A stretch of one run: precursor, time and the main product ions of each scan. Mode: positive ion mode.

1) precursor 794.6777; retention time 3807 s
strong, above 30% of base peak: m/z 264.265
medium, 5-30%: m/z 184.071 252.266 282.276
weak, below 5%: m/z 368.384 614.615 616.631 632.626

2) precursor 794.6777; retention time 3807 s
strong, above 30% of base peak: m/z 264.274 614.708 632.695
medium, 5-30%: m/z 616.706
weak, below 5%: m/z 368.432 602.708

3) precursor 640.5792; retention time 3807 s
strong, above 30% of base peak: m/z 264.265 283.258 292.297 395.091 622.610
medium, 5-30%: m/z 95.085 101.011 183.087 266.227 300.260 311.292 312.295 313.268 349.926 367.316 440.732 522.210 585.224

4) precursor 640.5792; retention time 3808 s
strong, above 30% of base peak: m/z 313.230 367.306 605.573 623.587
medium, 5-30%: m/z 264.309 339.202 341.365 622.680
weak, below 5%: m/z 283.218 292.276

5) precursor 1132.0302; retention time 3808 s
strong, above 30% of base peak: m/z 498.312 523.458 625.274 958.763 1039.295 1103.594 1114.304
medium, 5-30%: m/z 504.437 533.592 604.862 685.708 1057.289 1070.336 1075.666 1081.961 1095.757 1098.805 1099.740

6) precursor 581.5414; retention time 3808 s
strong, above 30% of base peak: m/z 95.084 97.100 109.100 123.115 581.533
medium, 5-30%: m/z 96.088 98.103 110.103 111.116 124.119 137.131 138.134 151.146 239.234 240.237 451.081 487.115 525.093

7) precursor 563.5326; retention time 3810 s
strong, above 30% of base peak: m/z 289.217 307.245
medium, 5-30%: m/z 121.075 123.056 135.079 149.121 163.111 165.159 177.105 191.139 205.112 219.181 297.326
weak, below 5%: m/z 151.108 207.263 233.175 247.272 251.226

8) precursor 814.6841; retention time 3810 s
strong, above 30% of base peak: m/z 183.985
medium, 5-30%: m/z 185.053 673.748 796.733
weak, below 5%: m/z 755.623

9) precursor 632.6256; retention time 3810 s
strong, above 30% of base peak: m/z 264.265
medium, 5-30%: m/z 252.265 282.275 632.625
weak, below 5%: m/z 315.264 316.268 368.384

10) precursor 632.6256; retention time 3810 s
strong, above 30% of base peak: m/z 264.230 614.609
medium, 5-30%: m/z 282.215 368.372 392.295 602.638
weak, below 5%: m/z 252.255 316.217 391.300

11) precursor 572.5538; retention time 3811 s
strong, above 30% of base peak: m/z 211.036 335.273 403.250 549.578 555.667
medium, 5-30%: m/z 514.174 545.663

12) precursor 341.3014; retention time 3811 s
strong, above 30% of base peak: m/z 341.301
medium, 5-30%: m/z 95.084 97.100 109.100 285.275
weak, below 5%: m/z 103.074 111.116 121.100 122.103 123.115 125.095 125.131 135.115 137.131 149.130 151.146 267.266 324.982

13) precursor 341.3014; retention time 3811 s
strong, above 30% of base peak: m/z 267.283 285.265
medium, 5-30%: m/z 97.108 109.099 111.118 137.082 165.198 249.313
weak, below 5%: m/z 83.069 125.130 135.157 139.132 151.151 187.178 193.246 201.240 323.251

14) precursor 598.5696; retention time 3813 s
strong, above 30% of base peak: m/z 151.153 210.166 553.601 582.138
medium, 5-30%: m/z 230.993 242.248 248.239 317.268 386.327 409.335 528.190 543.136

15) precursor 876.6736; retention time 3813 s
strong, above 30% of base peak: m/z 858.793
medium, 5-30%: m/z 184.083 227.011 478.162 528.440 595.862 684.653 691.775 693.442 696.597 713.835 714.740 775.748 817.646 844.492 856.830 858.016 859.725

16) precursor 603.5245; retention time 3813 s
strong, above 30% of base peak: m/z 247.294 252.311 263.245 265.240 267.233 321.355
medium, 5-30%: m/z 199.136 207.197 231.206 279.296 319.261 339.259 341.395 547.729 585.598

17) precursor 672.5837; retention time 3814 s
strong, above 30% of base peak: m/z 612.625 654.500
medium, 5-30%: m/z 293.275 323.289 343.373 354.291 411.432 427.281 526.480 537.542 538.678 614.706 628.524 630.497 636.528 653.560 655.280 666.254

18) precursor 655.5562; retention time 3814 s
strong, above 30% of base peak: m/z 269.223 293.223 311.233 655.556
medium, 5-30%: m/z 95.084 119.084 121.100 131.084 145.099 159.115 161.131 171.115 185.130 199.145 211.145 213.161 227.176 283.238

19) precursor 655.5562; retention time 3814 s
strong, above 30% of base peak: m/z 311.217 385.254 637.589
medium, 5-30%: m/z 213.138 227.115 269.196 283.181 293.166 329.224 341.371 387.289
weak, below 5%: m/z 211.153 215.152 297.216 315.241 369.407 381.424 563.563

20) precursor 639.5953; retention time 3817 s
strong, above 30% of base peak: m/z 283.234 307.289 311.348 312.373 608.894 621.814
medium, 5-30%: m/z 281.187 284.347 317.098 383.473 387.293 415.510 497.450 579.808 581.707 583.284 597.503 622.646

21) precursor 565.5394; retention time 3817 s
strong, above 30% of base peak: m/z 97.100 98.103 111.116
medium, 5-30%: m/z 95.084 96.088 109.100 110.103 112.119 121.100 123.115 125.131 126.134 565.541
weak, below 5%: m/z 99.107 135.115 137.131 239.235 310.306

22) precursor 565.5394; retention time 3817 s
strong, above 30% of base peak: m/z 149.085 289.293 290.290 308.354 309.366 547.410
medium, 5-30%: m/z 123.136 126.104 135.038 177.132 179.165 220.154 310.266 327.361 355.169 454.402 509.529 521.438

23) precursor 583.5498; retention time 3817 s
strong, above 30% of base peak: m/z 377.039 399.340 491.479 517.481 526.267 564.895 565.624 577.024
medium, 5-30%: m/z 199.115 249.920 455.346 500.657 523.681

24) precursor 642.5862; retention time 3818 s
strong, above 30% of base peak: m/z 624.539
medium, 5-30%: m/z 276.197 283.314 341.290 366.428 368.438 369.382 383.310 397.456 425.452 439.413 453.351 481.506 537.600 607.620 625.646
weak, below 5%: m/z 467.438 633.242

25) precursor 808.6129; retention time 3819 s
strong, above 30% of base peak: m/z 146.980 184.071 350.374 361.269 389.300 448.349
medium, 5-30%: m/z 91.053 95.084 107.084 119.084 120.965 121.100 133.100 164.006 203.177 417.331 625.504 765.561

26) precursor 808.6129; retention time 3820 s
strong, above 30% of base peak: m/z 448.423 749.556 790.704
medium, 5-30%: m/z 361.243 389.426 392.469 420.422 625.660 628.802 667.841 765.593
weak, below 5%: m/z 264.288 361.876 417.510 449.311 468.441 600.603 684.827

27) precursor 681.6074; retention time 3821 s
strong, above 30% of base peak: m/z 537.638 663.570
medium, 5-30%: m/z 269.100 311.187 341.271 383.358 395.421 409.336 531.979 538.674 541.453 547.152 555.553 571.645 607.510 621.420 635.628 649.323

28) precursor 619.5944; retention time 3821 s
strong, above 30% of base peak: m/z 95.084 97.100 109.100 525.094 543.104
medium, 5-30%: m/z 111.116 121.100 123.115 135.115 149.130 233.033 266.280 284.289 311.082 449.066 526.101 544.104 601.608

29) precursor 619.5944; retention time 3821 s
strong, above 30% of base peak: m/z 619.591
medium, 5-30%: m/z 225.192 281.325 379.361 601.631
weak, below 5%: m/z 141.088 155.058 169.201 253.320 263.279 279.194 291.316 307.276 309.356 321.397 345.335 351.400 363.306

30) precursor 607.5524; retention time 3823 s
strong, above 30% of base peak: m/z 95.085 109.100 607.549
medium, 5-30%: m/z 96.088 97.100 98.103 110.103 111.116 121.100 122.103 123.115 124.119 135.115 136.119 137.131 149.131 265.249 266.253

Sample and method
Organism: Homo sapiens
Instrument: LTQ Orbitrap Velos
This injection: extract: MPLEx chloroform/methanol, organic phase (lipids); material: cultured lung cells, lipid extract; method: lipidomics LC-MS/MS, positive mode, C18 column, LTQ Orbitrap Velos; time: 24 h; strain: Calu-3; treatment: pandemic H1N1 influenza virus (Cal04)
Title: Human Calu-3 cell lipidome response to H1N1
